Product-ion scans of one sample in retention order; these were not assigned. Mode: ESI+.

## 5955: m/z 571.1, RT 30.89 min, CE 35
Trace: 411.3	396.2	419.2	554.2	410.3	437.1. Minor: 422.1	446.3	448.1	555.2. Major: 395.2	420.4. Dominant: 421.2	447.2.

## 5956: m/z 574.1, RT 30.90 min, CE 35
Trace: 555.2	557.1. Minor: 423.2	449.2	420.3	556.2	446.3	412.3. Major: 447.2	396.2	395.1. Dominant: 422.2	421.2	448.2.

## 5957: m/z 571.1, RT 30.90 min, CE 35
Minor: 555.1	287.1	409.2	411.2. Major: 445.1	571.1	410.3	395.3	554.1. Dominant: 421.1	420.1	446.1	447.1	419.1.

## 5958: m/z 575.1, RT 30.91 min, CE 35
Minor: 557.2	424.2	395.2	450.2	439.2	556.3. Major: 421.2	396.3	447.4	397.2. Dominant: 422.2	423.2	449.1	448.2.

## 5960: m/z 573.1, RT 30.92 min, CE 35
Minor: 396.2	553.2	410.3	287.1. Major: 422.1	419.1	445.1	420.3	395.2	448.1	446.3. Dominant: 421.2	447.1	571.1.

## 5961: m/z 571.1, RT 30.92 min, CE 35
Trace: 393.1	497.3	286.0	525.1	409.3. Minor: 571.1	287.1	554.1	410.3. Major: 420.1	446.1	553.1. Dominant: 419.2	445.1.

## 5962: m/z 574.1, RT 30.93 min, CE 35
Trace: 397.2	574.1	557.2. Minor: 395.2	423.2	449.1	556.1	420.4	430.2. Major: 447.1	396.1. Dominant: 422.2	448.1	421.3.

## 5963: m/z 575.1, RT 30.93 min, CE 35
Minor: 557.2	424.2	450.2	395.2	547.2	439.2. Major: 421.2	396.2	397.2	447.1. Dominant: 423.2	422.1	449.1	448.1.

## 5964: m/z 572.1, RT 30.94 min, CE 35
Minor: 410.3	287.1	572.2	555.2	288.1. Major: 447.2	553.2	554.2	395.2. Dominant: 419.1	420.1	445.1	421.2	446.1.

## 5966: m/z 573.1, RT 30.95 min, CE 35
Minor: 396.1	553.2	554.2	555.2. Major: 419.2	422.2	445.2	395.1	446.3	420.2	448.1. Dominant: 421.1	571.1	447.2.

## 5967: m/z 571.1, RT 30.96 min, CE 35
Trace: 497.2	410.3	286.1	525.1	288.2. Minor: 571.1	287.1	554.3	393.0. Major: 420.2	446.2	553.1. Dominant: 419.1	445.1.

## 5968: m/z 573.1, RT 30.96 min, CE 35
Trace: 429.2	430.2. Minor: 573.2	423.2	556.2	449.2	446.4	555.2. Major: 448.1	395.1	396.2. Dominant: 421.1	422.1	447.1.

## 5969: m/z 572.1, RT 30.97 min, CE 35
Minor: 287.1	553.2	555.2	410.3	288.1. Major: 395.2	554.2	572.1. Dominant: 420.1	421.2	419.1	446.1	445.1	447.2.

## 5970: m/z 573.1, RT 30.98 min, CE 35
Minor: 547.2	424.2	557.2	450.2	395.3	556.3. Major: 397.1	421.1	396.2	447.0. Dominant: 423.2	422.1	449.2	448.1.

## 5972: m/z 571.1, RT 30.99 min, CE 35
Trace: 286.3	497.1. Minor: 287.2	395.1	554.2	393.2	555.2. Major: 421.3	420.1	446.2	447.2	553.2. Dominant: 419.1	445.1.

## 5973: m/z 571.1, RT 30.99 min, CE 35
Trace: 554.2	429.1	445.1	556.2	396.1. Minor: 446.3	422.1	448.2	555.1	419.1. Major: 395.2	420.4. Dominant: 421.2	447.1.

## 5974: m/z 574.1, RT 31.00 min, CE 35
Trace: 272.3	557.3. Minor: 420.4	423.1	556.2	449.1	446.3	555.1. Major: 395.2	396.2. Dominant: 422.1	421.2	448.1	447.2.

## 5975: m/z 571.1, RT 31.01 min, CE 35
Minor: 287.1	555.2	553.3	288.1	410.3. Major: 571.2	554.2	395.2. Dominant: 420.1	421.2	446.2	419.1	447.1	445.1.

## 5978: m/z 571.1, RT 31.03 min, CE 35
Trace: 555.1. Minor: 287.1	554.1	393.2	395.2	497.1	552.5. Major: 420.2	421.1	446.1	447.2	553.2. Dominant: 419.2	445.2.

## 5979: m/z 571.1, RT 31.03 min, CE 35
Trace: 271.2	394.5	288.2. Minor: 422.2	555.2	448.2	419.2	554.1	445.1. Major: 420.3	395.2	446.1. Dominant: 421.2	447.1.

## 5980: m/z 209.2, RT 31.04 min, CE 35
Trace: 149.1	167.2	163.1	133.2	165.0. Minor: 123.1	173.2. Major: 109.0	152.9	135.1. Dominant: 191.1	193.0.

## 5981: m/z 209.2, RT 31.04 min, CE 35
Trace: 123.1	193.3	164.2	152.3. Minor: 154.0	136.1	194.0	174.2	153.0	124.1	135.1. Major: 110.2	109.0. Dominant: 192.1.

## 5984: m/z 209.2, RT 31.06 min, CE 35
Trace: 136.1	194.0	174.2	124.2. Minor: 153.0	110.1	173.1	123.1	193.0	154.1. Major: 109.0	192.2	135.0. Dominant: 191.1.

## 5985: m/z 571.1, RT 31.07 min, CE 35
Trace: 497.1	286.1	525.2	288.2	394.2. Minor: 571.1	287.1	554.1	393.0. Major: 420.2	446.2	553.1. Dominant: 419.1	445.1.

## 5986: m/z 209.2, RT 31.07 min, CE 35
Trace: 164.1	150.2	193.0. Minor: 154.1	136.1	153.2	174.2	124.1	194.1	135.0	123.0. Major: 110.1	109.1. Dominant: 192.1.

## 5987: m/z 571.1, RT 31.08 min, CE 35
Trace: 287.1	556.1. Minor: 555.1	448.1	419.2	271.2	554.2	445.0. Major: 420.3	395.1	446.2	422.2. Dominant: 421.2	447.1.

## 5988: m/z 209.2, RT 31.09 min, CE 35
Trace: 169.1	124.2	125.0	152.9. Minor: 111.0	195.0	155.0	109.0	137.1	154.0	175.1	136.1. Major: 110.1. Dominant: 193.2.

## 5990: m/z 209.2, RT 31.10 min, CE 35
Trace: 136.1	194.1	174.2	124.2. Minor: 193.0	110.1	123.1	173.1	154.1. Major: 109.0	192.1	135.1	152.9. Dominant: 191.1.

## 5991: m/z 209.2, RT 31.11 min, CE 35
Trace: 123.2	164.1	193.1	134.2. Minor: 136.1	194.1	152.9	124.1	174.1	135.1. Major: 110.1	109.0	154.0. Dominant: 192.1.

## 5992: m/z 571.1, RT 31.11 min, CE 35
Trace: 497.2	286.1	525.1	543.1	498.2. Minor: 571.1	287.2	554.2	393.2. Major: 420.2	446.2	553.2. Dominant: 419.1	445.1.

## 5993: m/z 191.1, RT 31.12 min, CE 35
Trace: 97.1. Minor: 131.1	133.2	163.1	107.2	123.2	145.1	95.1. Major: 135.1	109.0	121.1	149.1	147.2. Dominant: 173.1.

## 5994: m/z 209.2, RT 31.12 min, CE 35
Trace: 125.1	124.1	169.1	196.2. Minor: 111.1	195.0	109.0	175.2	155.1	154.1	137.2	136.1. Major: 110.0. Dominant: 193.1.

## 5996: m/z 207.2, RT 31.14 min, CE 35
Trace: 194.0	154.1	136.2	167.1	174.2. Minor: 152.9	110.1	123.1	173.2. Major: 109.1	192.2	193.0	135.1. Dominant: 191.1.

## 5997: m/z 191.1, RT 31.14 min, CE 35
Trace: 150.0. Minor: 131.1	133.1	123.0	163.1	107.2	145.2	95.1. Major: 109.1	135.1	121.1	149.2	147.1. Dominant: 173.2.

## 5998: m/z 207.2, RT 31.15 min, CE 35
Trace: 123.0	164.1	168.2	150.2. Minor: 154.0	136.2	174.2	153.0	135.1	124.1. Major: 109.1	110.1	193.9. Dominant: 192.2.

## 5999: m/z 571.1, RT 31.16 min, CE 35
Trace: 497.2	286.2	288.2	543.2	525.1. Minor: 571.1	287.1	554.2	393.1. Major: 420.1	446.2	553.0. Dominant: 419.1	445.1.

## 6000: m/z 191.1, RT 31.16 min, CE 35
Minor: 109.1	148.1	135.1	121.1	132.1	134.1	164.3	146.1	149.2. Major: 136.2	110.1	122.1	150.2. Dominant: 174.2.

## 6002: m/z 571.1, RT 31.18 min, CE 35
Trace: 552.1. Minor: 287.2	554.2	393.1	395.2	555.1	571.1. Major: 420.2	446.2	421.2	553.2	447.1. Dominant: 419.1	445.2.

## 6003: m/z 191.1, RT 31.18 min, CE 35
Minor: 131.1	133.1	107.1	123.1	163.1	145.1	85.1	150.0. Major: 109.1	121.2	135.1	147.1	149.1. Dominant: 173.1.

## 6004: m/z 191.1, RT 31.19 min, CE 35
Minor: 135.1	121.1	134.1	132.1	164.1	108.1	124.1. Major: 110.1	136.2	122.1	148.2	150.1	109.1. Dominant: 174.1.

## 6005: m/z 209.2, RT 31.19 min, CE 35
Trace: 149.1	167.2	152.4	163.1	181.2	195.0	151.1. Minor: 153.0	135.1	173.2	123.0. Major: 109.1. Dominant: 193.0	191.1.

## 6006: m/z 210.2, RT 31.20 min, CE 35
Trace: 182.3. Minor: 154.1	174.2	153.1	124.1	164.1	135.1	123.1	193.1. Major: 194.0	109.0	110.1	136.1. Dominant: 192.1.

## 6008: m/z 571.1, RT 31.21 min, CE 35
Trace: 395.2	497.1. Minor: 287.1	554.2	393.1	555.1	552.5. Major: 420.1	446.1	421.1	553.2	447.2. Dominant: 419.2	445.1.

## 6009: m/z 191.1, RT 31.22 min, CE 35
Minor: 133.2	163.1	131.1	107.2	123.2	85.1	145.1	150.1. Major: 109.0	135.1	121.1	147.2	149.2. Dominant: 173.2.

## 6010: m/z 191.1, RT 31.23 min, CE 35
Minor: 109.1	134.1	135.2	121.1	132.2	108.1	164.2	146.2. Major: 110.1	122.1	150.1	136.1	148.1. Dominant: 174.1.

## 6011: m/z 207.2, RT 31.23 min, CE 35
Trace: 123.2	167.2	163.2	194.1	181.1	149.2	195.1	151.1. Minor: 153.0	135.1	173.2. Major: 191.1	109.1. Dominant: 193.0.

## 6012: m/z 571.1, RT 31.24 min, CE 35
Minor: 555.2	553.3	287.1	395.2	288.1	394.2. Major: 447.1	445.1	571.1	554.1. Dominant: 420.1	446.1	419.2	421.1.

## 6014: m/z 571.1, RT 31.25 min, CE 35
Trace: 497.1	470.3. Minor: 553.3	447.3	287.1	554.1	393.1	552.7	395.2. Major: 420.1	446.2	421.2. Dominant: 419.2	445.1.

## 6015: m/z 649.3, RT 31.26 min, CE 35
Trace: 480.4	412.3	482.2	484.4. Minor: 486.3	603.3	494.2	589.3. Major: 512.3	621.3	617.2. Dominant: 631.3.

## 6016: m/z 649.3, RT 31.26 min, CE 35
Trace: 481.3	590.4. Minor: 487.3	604.2	486.3	617.4	495.2	621.4. Major: 631.7	513.2	622.4	618.2	512.2. Dominant: 632.3.

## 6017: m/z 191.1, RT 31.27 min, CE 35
Minor: 150.0	163.2	131.2	107.0	123.2	85.0	97.1. Major: 109.1	135.1	121.2	149.1	147.2	133.1. Dominant: 173.1.

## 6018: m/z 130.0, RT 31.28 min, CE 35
Trace: 102.0	74.2	112.1	86.0	113.0. Dominant: 84.0.

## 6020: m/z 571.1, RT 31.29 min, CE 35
Trace: 497.2	395.1	555.1. Minor: 447.2	554.1	287.1	393.2	286.2. Major: 420.1	446.2	421.2	553.0. Dominant: 419.1	445.1.

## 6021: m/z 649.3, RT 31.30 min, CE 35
Trace: 480.1	482.2	412.3	484.3	605.2. Minor: 603.3	494.3	589.3. Major: 512.2	617.2	621.3	486.3. Dominant: 631.2.

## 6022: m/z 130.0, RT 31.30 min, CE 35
Trace: 101.9	112.1	74.1	86.0	113.2. Dominant: 84.0.

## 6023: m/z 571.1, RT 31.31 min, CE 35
Minor: 287.1	553.4	555.2	395.2	288.1	394.2. Major: 447.1	445.1	554.2	571.1. Dominant: 420.2	446.1	421.2	419.1.

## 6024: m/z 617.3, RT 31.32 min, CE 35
Trace: 468.2	589.3	454.4	598.6	261.2. Minor: 599.3	331.2. Dominant: 480.2.

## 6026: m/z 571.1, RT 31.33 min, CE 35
Trace: 497.2	552.2	395.1	571.2. Minor: 447.1	287.1	554.2	393.2. Major: 420.1	446.2	553.1	421.2. Dominant: 419.1	445.1.

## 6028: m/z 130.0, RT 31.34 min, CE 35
Trace: 102.1	74.1	86.0	112.0	113.1. Dominant: 84.0.

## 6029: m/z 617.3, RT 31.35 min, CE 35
Trace: 468.3	454.2	481.0. Minor: 331.2	599.1	589.3. Dominant: 480.2.

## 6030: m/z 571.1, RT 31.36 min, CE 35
Minor: 555.3	287.1	395.1	553.4	288.2	450.3. Major: 447.2	419.1	445.1	554.2	571.2. Dominant: 420.1	446.1	421.1.

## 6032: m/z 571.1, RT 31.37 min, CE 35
Trace: 448.3. Minor: 447.2	287.1	554.1	552.5	393.2	555.2	449.2. Major: 420.1	446.1	421.2	553.1. Dominant: 419.1	445.1.

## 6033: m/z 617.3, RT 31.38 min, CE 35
Trace: 261.2	454.3. Minor: 599.1	589.3	331.2	468.2. Dominant: 480.2.

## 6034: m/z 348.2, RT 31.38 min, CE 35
Trace: 330.3	242.2	329.7	196.2	284.9. Minor: 144.0	224.2	216.1. Dominant: 292.1	258.2.

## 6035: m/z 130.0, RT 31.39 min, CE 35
Trace: 102.1	85.9	112.0	113.2	74.1. Dominant: 84.0.

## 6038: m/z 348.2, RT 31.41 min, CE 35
Trace: 216.1	330.1	329.3	331.1	328.4	196.1	225.1. Minor: 144.1	224.1	242.2. Major: 259.2	293.0. Dominant: 292.0	258.1.

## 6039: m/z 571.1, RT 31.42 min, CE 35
Trace: 286.0	497.2	449.4	543.1	435.2. Minor: 571.1	287.1	554.1	393.0. Major: 420.1	446.1	553.0. Dominant: 419.1	445.1.

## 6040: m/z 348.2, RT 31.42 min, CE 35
Trace: 243.3	217.2	242.5	145.1	197.0. Minor: 292.2	258.3	225.2	331.0	144.1. Dominant: 293.0	259.1.

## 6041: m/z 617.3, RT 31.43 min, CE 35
Trace: 454.3	598.6. Minor: 589.2	599.3	331.2	468.2. Dominant: 480.2.

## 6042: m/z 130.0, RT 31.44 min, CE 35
Trace: 102.1	74.1	112.0	86.1	113.1. Dominant: 84.0.

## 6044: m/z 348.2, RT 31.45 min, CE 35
Trace: 216.1	329.0	330.2	195.9	331.1	225.1	243.2. Minor: 293.1	259.1	224.1	144.1	242.2. Dominant: 292.0	258.2.

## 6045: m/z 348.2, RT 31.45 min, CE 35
Trace: 145.1	197.1	330.6	340.1	291.5	313.1. Minor: 292.3	225.1	331.2	243.1	144.0	217.2. Dominant: 259.1	293.1.

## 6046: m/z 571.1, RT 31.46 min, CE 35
Trace: 497.2	394.1	511.1	525.1	286.1. Minor: 571.1	287.2	554.2	393.2. Major: 420.2	446.2	553.1. Dominant: 419.1	445.1.

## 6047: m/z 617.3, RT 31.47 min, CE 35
Trace: 599.2	468.3	454.2	598.6. Minor: 589.2	331.2. Dominant: 480.2.

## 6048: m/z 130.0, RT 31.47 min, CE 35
Trace: 74.1	102.1	112.1	86.1	113.1. Dominant: 84.0.

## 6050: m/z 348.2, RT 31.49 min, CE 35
Trace: 216.2	331.1	195.7	304.5	302.3. Minor: 144.1	224.1	242.1	329.0	330.2. Major: 293.1	259.2. Dominant: 292.0	258.2.

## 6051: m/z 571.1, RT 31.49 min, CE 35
Trace: 525.1	497.1	470.3	286.1	368.2. Minor: 571.1	287.1	554.1	393.1. Major: 420.2	446.1	553.1. Dominant: 419.1	445.1.

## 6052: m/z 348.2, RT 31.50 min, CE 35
Trace: 145.1	313.0	291.6	314.0	224.3. Minor: 144.1	331.1	292.4	258.0	225.2	243.1	217.1. Dominant: 293.2	259.1.

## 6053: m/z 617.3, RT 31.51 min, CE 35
Trace: 599.1	331.2	468.1	598.3	454.3	481.1. Minor: 589.2. Dominant: 480.2.

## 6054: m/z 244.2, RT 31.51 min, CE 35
Dominant: 226.2.

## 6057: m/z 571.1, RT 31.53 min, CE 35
Trace: 497.1	525.2	286.1	470.3	511.1. Minor: 571.2	287.1	393.1	554.2. Major: 420.1	446.2	553.2. Dominant: 419.2	445.2.

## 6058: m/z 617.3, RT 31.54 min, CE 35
Trace: 599.3	468.1	454.3. Minor: 589.2	331.2. Dominant: 480.2.

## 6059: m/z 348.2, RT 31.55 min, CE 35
Trace: 216.3	331.1	288.0	312.3	213.1	173.1. Minor: 330.2	291.4	242.1	224.2	339.0. Major: 144.1. Dominant: 258.2	292.1.

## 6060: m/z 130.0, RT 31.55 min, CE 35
Trace: 102.1	74.1	112.1	86.0	113.1. Dominant: 84.0.

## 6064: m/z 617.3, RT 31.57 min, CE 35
Trace: 468.2	599.3	589.2	454.2. Minor: 331.2. Dominant: 480.2.

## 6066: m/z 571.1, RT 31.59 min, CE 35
Trace: 525.2	511.0	529.1	435.2. Minor: 571.2	287.1	554.2	393.0	497.2. Major: 420.2	446.2	553.1. Dominant: 419.1	445.1.

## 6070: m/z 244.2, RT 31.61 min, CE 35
Dominant: 227.2.

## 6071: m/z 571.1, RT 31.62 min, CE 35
Trace: 497.1	552.5	543.1	511.1	435.2. Minor: 571.1	287.1	393.2	554.2. Major: 420.2	446.1	553.2. Dominant: 419.1	445.1.

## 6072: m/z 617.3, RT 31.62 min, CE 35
Trace: 599.3	454.3	589.2	598.6	261.1. Minor: 468.1	331.2. Dominant: 480.2.

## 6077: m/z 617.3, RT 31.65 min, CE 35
Trace: 599.2	468.1	589.3	454.3	598.6	261.1. Minor: 331.2. Dominant: 480.2.

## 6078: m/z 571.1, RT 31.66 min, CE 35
Trace: 525.1	497.2	543.3	286.1. Minor: 571.2	553.2	287.1	393.1	554.3	552.6. Major: 420.2	446.1. Dominant: 419.1	445.1.

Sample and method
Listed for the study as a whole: Physcomitrium patens, blank sample
Acquired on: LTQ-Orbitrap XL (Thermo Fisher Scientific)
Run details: treatment: 14C treatment; tissue: gametophore; strain: Gransden; organism: Physcomitrium patens
Data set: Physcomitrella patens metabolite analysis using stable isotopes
